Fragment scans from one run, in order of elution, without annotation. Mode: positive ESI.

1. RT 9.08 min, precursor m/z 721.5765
strong (>30%): 721.5745
medium (5-30%): 397.2726
weak (<5%): 347.2906 451.2176 580.5341 719.2553

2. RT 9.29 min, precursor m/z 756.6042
strong (>30%): 696.5843 756.6059
medium (5-30%): 337.2410 355.2507
weak (<5%): 397.2931 416.3074

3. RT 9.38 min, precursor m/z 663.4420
strong (>30%): 495.2652 551.3282 607.3914
medium (5-30%): 383.1407 439.2001 526.8967
weak (<5%): 543.9130 561.9247

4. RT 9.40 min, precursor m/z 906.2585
strong (>30%): 906.2570
medium (5-30%): 355.0705 429.0884
weak (<5%): 207.0288 221.0816 281.0494 295.1022 341.0165 415.0355 889.2303

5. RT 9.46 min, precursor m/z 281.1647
strong (>30%): 149.0221 150.0257 151.0276
medium (5-30%): 122.0316 207.0910 281.1661
weak (<5%): 121.0274 123.0326 206.0872

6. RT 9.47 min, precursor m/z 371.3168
strong (>30%): 129.0530 266.9982 355.0681 371.3131
medium (5-30%): 73.0483 111.0423 147.0643 241.1802 259.1909 285.0086

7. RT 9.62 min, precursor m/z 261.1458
strong (>30%): 98.9750 99.9789 140.0018 160.0352
medium (5-30%): 141.0038 159.0034 159.0318 201.0361 201.0575 220.0537

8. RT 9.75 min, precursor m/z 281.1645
strong (>30%): 149.0224 150.0259 151.0275
medium (5-30%): 121.0277 122.0315 206.0888 207.0902 281.1658

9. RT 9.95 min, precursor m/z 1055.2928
strong (>30%): 1055.2968
medium (5-30%): 355.0695 356.0695
weak (<5%): 221.0829 281.0500 429.0884 430.0899 503.1058 504.1069 1038.2725

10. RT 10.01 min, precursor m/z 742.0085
strong (>30%): 577.8503 742.0066
medium (5-30%): 659.9288

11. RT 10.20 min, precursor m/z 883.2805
strong (>30%): 883.2746
medium (5-30%): 578.8146 579.8202 580.8271 581.8330 610.8710 611.8773 612.8813
weak (<5%): 577.8057 613.8910

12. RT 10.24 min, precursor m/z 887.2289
strong (>30%): 887.2252
medium (5-30%): 581.8332 582.8373 613.8891 614.8938
weak (<5%): 580.8260 583.8364 827.6576

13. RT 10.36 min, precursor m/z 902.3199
strong (>30%): 597.8624 902.3240
medium (5-30%): 613.8917
weak (<5%): 596.8575 598.8640 614.8944

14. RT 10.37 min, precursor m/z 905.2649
strong (>30%): 905.2679
medium (5-30%): 611.8784 612.8835 613.8885 616.8743 617.8903 863.5594
weak (<5%): 618.8889 845.5568 902.3546

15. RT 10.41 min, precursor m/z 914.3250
strong (>30%): 609.8653 610.8721 611.8779 914.3251
medium (5-30%): 612.8839 613.8896
weak (<5%): 608.8581

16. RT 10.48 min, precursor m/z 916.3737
strong (>30%): 611.8779 612.8844 613.8896
medium (5-30%): 610.8716
weak (<5%): 614.8940

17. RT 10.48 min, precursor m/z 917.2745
strong (>30%): 612.8835 613.8903
medium (5-30%): 611.8768 614.8926

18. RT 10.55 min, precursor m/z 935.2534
strong (>30%): 614.8939 629.9188 630.9219 935.2570
medium (5-30%): 613.8900 631.9267

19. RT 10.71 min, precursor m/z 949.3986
strong (>30%): 644.9407 949.4011
medium (5-30%): 612.8842 613.8890 645.9465
weak (<5%): 611.8743 643.9301 646.9496 946.3323

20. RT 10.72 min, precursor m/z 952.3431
strong (>30%): 952.3425
medium (5-30%): 646.9479 647.9521 845.5346
weak (<5%): 614.8937 615.8942 644.9517 863.5555 893.5970 935.6556

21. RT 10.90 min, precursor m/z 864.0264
strong (>30%): 579.5330 585.5384 855.7955
medium (5-30%): 593.5181 743.4557 846.7375

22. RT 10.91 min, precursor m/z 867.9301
strong (>30%): 579.5328 580.5364

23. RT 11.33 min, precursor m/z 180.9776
strong (>30%): 98.9752 140.0003
medium (5-30%): 61.0676 71.9523 121.1213 123.0798 139.9260 139.9677 164.1351 180.9771

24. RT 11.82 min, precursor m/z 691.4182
strong (>30%): 301.1404 413.2649
medium (5-30%): 691.4153

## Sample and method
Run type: standard
Material: lipid standards
Dataset: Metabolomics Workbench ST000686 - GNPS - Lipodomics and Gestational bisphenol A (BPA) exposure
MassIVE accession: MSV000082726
